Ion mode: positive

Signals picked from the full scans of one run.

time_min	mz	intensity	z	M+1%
7.27	445.120	4.3e3	1	42
7.27	299.259	3.7e3	-	-
7.27	217.107	4.5e3	-	-
7.28	406.263	3.4e3	-	-
7.28	399.770	8.0e3	-	-
7.28	125.085	5.2e3	-	-
7.28	229.142	3.3e3	-	-
7.29	335.150	3.2e4	1	18
7.29	301.199	1.1e4	1	30
7.29	385.166	7.1e3	1	20
7.29	447.137	4.8e3	-	-
7.29	243.213	4.4e3	-	-
7.29	197.172	1.5e4	-	-
7.29	261.219	1.0e4	-	-
7.30	371.766	4.7e3	-	-
7.30	482.420	2.8e4	1	23
7.31	751.416	7.2e3	-	-
7.31	413.269	5.5e3	-	-
7.31	514.328	4.9e3	-	-
7.33	189.131	1.6e4	2	35
7.33	265.253	9.2e3	1	15
7.33	523.188	8.9e3	-	-
7.33	539.161	8.3e3	1	46
7.33	207.104	6.6e3	2	28
7.33	303.660	3.9e3	2	36
7.33	402.220	3.6e3	-	-
7.33	538.344	3.5e3	-	-
7.33	365.200	3.3e3	-	-
7.33	423.259	3.0e4	1	31
7.33	366.269	2.6e4	2	55
7.33	456.225	2.3e4	1	19
7.33	393.232	2.1e4	1	22
7.33	411.202	1.8e4	1	23
7.33	206.106	1.6e4	2	24
7.33	118.064	1.4e4	-	-
7.33	383.246	1.4e4	2	42
7.33	360.221	1.1e4	-	-
7.33	507.217	9.4e3	1	27
7.33	265.250	9.3e3	1	14
7.33	548.403	8.0e3	2	70
7.33	461.216	7.4e3	-	-
7.33	384.244	6.2e3	2	47
7.33	543.408	5.6e3	2	91
7.33	175.147	4.2e3	-	-
7.33	161.132	4.0e3	-	-
7.33	793.514	3.7e3	1	57
7.33	131.000	3.7e3	-	-
7.33	190.132	3.6e3	-	-
7.33	404.204	3.6e3	-	-
7.33	589.915	3.1e3	2	95
7.34	576.909	8.7e3	1	27
7.34	326.305	6.8e3	1	21
7.34	461.221	6.2e3	1	31
7.34	671.455	6.0e3	1	39
7.34	479.193	4.8e3	-	-
7.34	524.204	4.4e3	-	-
7.34	399.264	4.1e3	-	-
7.34	344.243	3.1e3	-	-
7.34	331.172	3.1e3	-	-
7.35	405.299	1.8e4	1	25
7.35	427.285	1.6e4	-	-
7.36	340.393	1.3e4	1	26
7.38	344.260	3.3e3	-	-
7.38	217.104	4.9e3	-	-
7.40	478.327	4.6e3	-	-
7.41	735.417	1.9e4	1	38
7.41	400.270	3.4e3	-	-
7.41	751.399	3.4e3	1	44
7.41	472.365	3.2e3	-	-
7.41	496.340	4.0e3	-	-
7.41	186.981	3.4e3	-	-
7.43	133.063	4.0e3	-	-
7.43	538.387	4.7e3	1	26
7.44	118.064	1.1e4	-	-
7.44	326.163	5.3e3	-	-
7.44	201.976	3.0e3	-	-
7.44	369.185	9.5e3	-	-
7.44	308.190	9.4e3	1	15
7.45	333.239	3.5e3	-	-
7.46	752.525	3.0e3	-	-
7.46	373.210	1.4e4	-	-
7.46	311.236	7.2e3	1	24
7.46	435.180	3.8e3	-	-
7.46	400.272	3.4e3	-	-
7.47	385.167	1.6e4	1	22
7.47	351.216	4.9e3	1	39
7.47	518.363	4.8e3	1	30
7.47	182.961	3.9e3	-	-
7.47	280.098	3.1e3	-	-
7.48	305.247	2.8e4	-	-
7.48	480.343	3.1e3	-	-
7.48	665.460	5.3e3	-	-
7.48	427.304	4.6e3	-	-
7.48	504.344	3.0e3	-	-
7.49	679.417	5.1e3	1	37
7.49	752.516	3.3e3	-	-
7.49	337.104	3.2e3	-	-
7.50	118.121	1.3e4	-	-
7.50	343.286	1.2e4	1	11
7.50	217.104	5.9e3	-	-
7.50	378.295	4.9e3	-	-
7.50	325.272	4.1e3	1	22
7.50	125.084	6.5e3	-	-
7.50	428.335	4.9e3	-	-
7.50	472.364	3.8e3	1	27
7.50	752.537	3.5e3	-	-
7.51	321.211	9.2e3	-	-
7.51	255.946	5.5e3	-	-
7.51	310.309	4.3e3	-	-
7.51	256.263	1.6e4	1	16
7.51	445.337	3.1e3	-	-
7.52	229.142	3.7e3	-	-
7.52	756.540	3.4e3	-	-
7.53	309.240	3.5e3	-	-
7.54	381.299	8.2e3	1	25
7.54	378.298	4.3e3	-	-
7.54	565.312	3.4e3	-	-
7.54	334.203	1.2e4	1	16
7.54	623.314	7.0e3	-	-
7.54	293.178	6.9e3	-	-
7.54	255.232	6.4e3	-	-
7.54	583.323	5.5e3	-	-
7.54	336.234	3.3e3	-	-
7.55	352.177	2.6e4	1	18
7.55	311.150	2.2e4	1	21
7.55	219.210	1.7e4	1	16
7.55	318.227	8.2e3	1	29
7.55	238.222	8.1e3	-	-
7.55	385.345	5.5e3	-	-
7.55	341.303	5.7e3	-	-
7.56	735.670	1.5e4	-	-
7.56	796.549	1.1e4	1	41
7.56	753.356	6.1e3	1	43
7.56	529.257	4.1e3	-	-
7.56	755.493	3.5e3	-	-
7.56	368.198	1.6e4	2	42
7.56	455.180	1.5e4	1	23
7.56	714.737	1.3e4	-	-
7.56	721.185	1.2e4	-	-
7.56	377.185	9.2e3	2	43
7.56	159.076	8.8e3	-	-
7.56	473.416	5.9e3	-	-
7.56	804.399	5.6e3	1	42
7.56	325.138	5.0e3	-	-
7.56	378.182	4.4e3	2	44
7.56	703.448	4.3e3	-	-
7.56	360.211	4.2e3	2	60
7.56	742.779	3.2e3	-	-
7.58	741.404	2.6e4	-	-
7.58	740.484	6.6e3	-	-
7.58	259.170	1.8e4	1	18
7.58	717.683	1.1e4	-	-
7.58	328.215	5.3e3	-	-
7.58	666.483	4.2e3	-	-
7.58	712.453	3.7e3	-	-
7.58	358.165	3.1e3	-	-
7.59	269.227	3.1e4	-	-
7.59	327.216	2.0e4	1	29
7.59	221.154	1.7e4	-	-
7.59	305.562	1.5e4	-	-
7.59	669.415	1.4e4	1	35
7.59	850.550	1.1e4	1	36
7.59	411.180	9.9e3	1	22
7.59	235.169	9.5e3	-	-
7.59	687.389	9.0e3	1	37
7.59	744.577	6.7e3	-	-
7.59	207.136	5.1e3	-	-
7.59	782.851	4.2e3	-	-
7.59	706.579	4.1e3	-	-
7.59	245.227	3.3e3	-	-
7.59	417.199	3.3e3	-	-
7.59	755.369	3.0e3	-	-
7.59	271.279	5.6e3	-	-
7.59	484.436	4.8e3	-	-
7.59	359.166	3.8e3	-	-
7.59	814.688	3.2e3	-	-
7.60	270.279	3.4e4	-	-
7.60	429.155	3.1e3	-	-
7.60	510.449	7.9e3	1	30
7.60	480.343	3.9e3	-	-
7.62	282.277	2.6e4	1	18
7.62	425.287	9.7e3	1	22
7.62	415.231	3.6e3	-	-
7.63	410.471	3.9e3	1	31
7.65	229.142	4.1e3	-	-
7.65	174.128	3.3e3	-	-
7.66	369.209	9.3e3	-	-
7.66	149.081	3.9e3	-	-
7.66	229.139	3.8e3	-	-
7.66	389.180	3.6e3	-	-
7.66	166.103	3.1e3	-	-
7.66	744.589	6.3e3	-	-
7.67	375.225	1.1e4	-	-
7.67	387.182	1.4e4	1	22
7.68	343.286	9.0e3	2	48
7.68	338.346	4.3e3	-	-
7.68	362.244	3.6e3	-	-
7.69	281.247	3.3e4	-	-
7.69	798.541	2.7e4	1	28
7.69	835.662	2.0e4	1	42
7.69	707.373	1.7e4	1	35
7.69	876.566	1.4e4	1	40
7.69	639.389	1.1e4	1	35
7.69	753.583	1.1e4	-	-
7.69	344.243	1.1e4	1	32
7.69	360.221	1.0e4	-	-
7.69	376.319	1.0e4	1	22
7.69	789.621	9.9e3	-	-
7.69	627.533	9.7e3	1	41
7.69	603.534	9.5e3	1	38
7.69	605.551	8.7e3	1	35
7.69	813.684	7.2e3	-	-
7.69	778.538	7.1e3	-	-
7.69	335.162	7.0e3	1	21
7.69	818.597	6.9e3	1	37
7.69	189.164	6.4e3	-	-
7.69	161.132	5.7e3	-	-
7.69	461.186	5.7e3	-	-
7.69	303.217	5.7e3	-	-
7.69	193.159	5.6e3	-	-
7.69	848.542	5.2e3	1	35
7.69	729.522	5.0e3	-	-
7.69	816.581	4.8e3	-	-
7.69	147.116	4.7e3	-	-
7.69	941.610	4.7e3	1	56
7.69	338.339	4.7e3	-	-
7.69	207.173	4.6e3	-	-
7.69	163.147	4.4e3	-	-
7.69	731.603	4.3e3	-	-
7.69	259.242	4.3e3	-	-
7.69	469.329	4.1e3	-	-
7.69	179.142	4.1e3	-	-
7.69	822.525	3.9e3	-	-
7.69	133.100	3.8e3	-	-
7.69	334.165	3.8e3	-	-
7.69	473.141	3.6e3	-	-
7.69	775.362	3.6e3	-	-
7.69	701.354	3.6e3	1	38
7.69	447.344	3.6e3	-	-
7.69	601.519	3.6e3	1	42
7.69	689.402	3.5e3	1	44
7.69	365.200	3.3e3	-	-
7.69	135.116	3.2e3	-	-
7.69	794.599	3.2e4	1	31
7.69	325.211	3.2e4	1	15
7.69	804.548	2.6e4	1	34
7.69	725.830	2.4e4	-	-
7.69	834.593	2.2e4	-	-
7.69	723.495	1.6e4	-	-
7.69	741.536	1.5e4	1	76
7.69	118.064	1.4e4	-	-
7.69	666.483	1.4e4	1	29
7.69	393.197	1.2e4	1	17
7.69	740.553	1.2e4	-	-
7.69	792.584	1.1e4	-	-
7.69	793.546	9.8e3	-	-
7.69	783.074	9.5e3	-	-
7.69	824.550	8.1e3	-	-
7.69	744.572	7.9e3	-	-
7.69	341.160	7.1e3	-	-
7.69	808.873	7.0e3	-	-
7.69	577.519	7.0e3	1	38
7.69	175.147	6.6e3	-	-
7.69	828.549	6.3e3	-	-
7.69	830.563	4.7e3	-	-
7.69	149.131	4.6e3	-	-
7.69	706.588	4.5e3	-	-
7.69	802.519	4.2e3	1	42
7.69	221.227	4.0e3	-	-
7.69	749.511	3.7e3	-	-
7.69	820.613	3.7e3	-	-
7.69	575.504	3.7e3	-	-
7.69	718.572	3.5e3	1	54
7.69	764.526	3.2e3	-	-
7.69	854.562	3.0e3	-	-
7.70	406.263	5.2e3	-	-
7.71	546.486	4.1e3	1	36
7.72	441.252	2.0e4	1	22
7.72	379.283	1.2e4	1	22
7.72	283.261	7.1e3	-	-
7.72	376.273	6.5e3	2	48
7.72	675.485	5.2e3	1	40
7.72	659.508	4.5e3	1	42
7.72	385.261	3.4e3	2	54
7.72	247.241	2.1e4	1	17
7.72	368.287	3.0e3	-	-
7.73	429.296	1.3e4	1	22
7.73	407.315	1.1e4	1	24
7.73	363.265	5.6e3	2	47
7.73	308.297	3.2e3	-	-
7.73	227.627	3.2e3	-	-
7.73	236.070	3.1e3	-	-
7.73	485.359	6.1e3	1	27
7.74	415.235	1.1e4	1	22
7.74	716.542	3.2e3	1	65
7.74	353.265	9.1e3	-	-
7.74	217.104	5.2e3	-	-
7.74	649.468	3.5e3	1	34
7.74	399.257	3.0e3	-	-
7.76	133.064	3.3e3	-	-
7.76	672.525	3.2e3	-	-
7.76	229.142	4.7e3	-	-
7.77	359.241	3.3e3	-	-
7.78	628.505	4.2e3	-	-
7.79	510.355	3.7e3	1	25
7.79	210.127	6.0e3	-	-
7.80	338.340	3.9e3	-	-
7.80	118.121	1.1e4	-	-
7.80	584.475	4.9e3	1	28
7.80	256.263	3.3e3	-	-
7.81	552.406	5.8e3	-	-
7.81	375.225	1.5e4	-	-
7.81	331.262	1.2e4	1	19
7.81	552.400	5.5e3	-	-
7.82	248.242	6.7e3	-	-
7.82	437.195	6.5e3	-	-
7.82	363.309	4.4e3	1	24
7.82	458.241	3.6e3	-	-
7.82	541.175	3.2e3	1	51
7.83	283.261	1.4e4	-	-
7.83	554.418	1.3e4	2	66
7.83	385.260	1.1e4	2	40
7.83	425.275	9.6e3	1	32
7.83	536.370	8.7e3	-	-
7.83	368.284	7.6e3	2	67
7.83	227.627	6.5e3	2	35
7.83	713.446	5.3e3	1	35
7.83	481.211	5.2e3	1	25
7.83	540.446	4.9e3	1	29
7.83	822.469	4.4e3	1	60
7.83	218.641	4.2e3	-	-
7.83	415.211	3.6e3	-	-
7.83	545.404	3.5e3	-	-
7.83	198.628	3.4e3	-	-
7.83	549.411	3.2e3	2	88
7.83	558.349	3.2e3	-	-
7.83	228.625	3.1e3	-	-
7.83	321.210	3.0e3	-	-
7.83	362.236	6.5e3	-	-
7.83	765.537	5.6e3	-	-
7.83	386.258	4.6e3	2	44
7.83	577.915	4.6e3	1	28
7.84	266.254	2.2e4	1	9
7.84	766.546	7.0e3	1	28
7.84	743.559	3.0e3	-	-
7.84	578.416	9.9e3	1	21
7.84	501.375	4.2e3	1	42
7.84	338.346	3.8e3	-	-
7.85	496.423	3.5e3	-	-
7.85	351.226	1.0e4	1	16
7.85	289.250	4.1e3	-	-
7.85	345.209	3.8e3	1	22
7.85	538.483	3.0e3	-	-
7.86	512.502	1.7e4	1	28
7.87	438.504	5.7e3	1	31
7.87	457.350	5.0e3	1	29
7.87	371.099	1.0e4	1	31
7.87	355.069	8.5e3	1	33
7.88	539.349	2.0e4	1	24
7.88	559.130	1.5e4	1	42
7.88	484.475	4.6e3	-	-
7.88	197.172	2.0e4	-	-
7.88	99.513	9.6e3	-	-
7.88	484.468	4.2e3	1	30
7.89	165.989	7.6e3	-	-
7.92	90.507	3.1e4	-	-
7.92	766.563	5.3e3	-	-
7.92	796.594	4.3e3	-	-
7.92	91.505	1.1e4	-	-
7.93	279.092	2.1e4	-	-
7.93	665.466	7.1e3	-	-
7.93	184.986	1.6e4	-	-
7.93	100.510	4.1e3	-	-
7.93	145.954	3.6e3	-	-
7.93	284.910	3.2e3	-	-
7.94	142.988	5.5e3	-	-
7.94	140.995	1.2e4	-	-
7.94	143.959	8.4e3	-	-
7.94	217.107	7.0e3	-	-
7.94	229.139	5.7e3	-	-
7.95	428.335	6.6e3	1	27
7.95	472.365	5.8e3	-	-
7.96	186.981	6.3e3	-	-
7.97	489.362	7.6e3	-	-
7.97	138.102	3.6e3	-	-
7.98	452.516	4.8e3	1	33
7.98	247.167	3.9e3	-	-
7.98	494.359	2.0e4	1	24
7.98	516.345	7.0e3	1	33
7.98	604.435	3.2e3	1	43
7.99	621.438	1.1e4	-	-
8.00	445.336	3.8e3	-	-
8.01	125.986	1.9e4	-	-
8.01	393.213	7.6e3	-	-
8.01	256.265	7.3e3	-	-
8.01	312.329	7.2e3	-	-
8.01	310.312	5.8e3	-	-
8.01	100.112	3.2e3	-	-
8.01	132.055	3.1e3	-	-
8.01	488.357	3.2e4	-	-
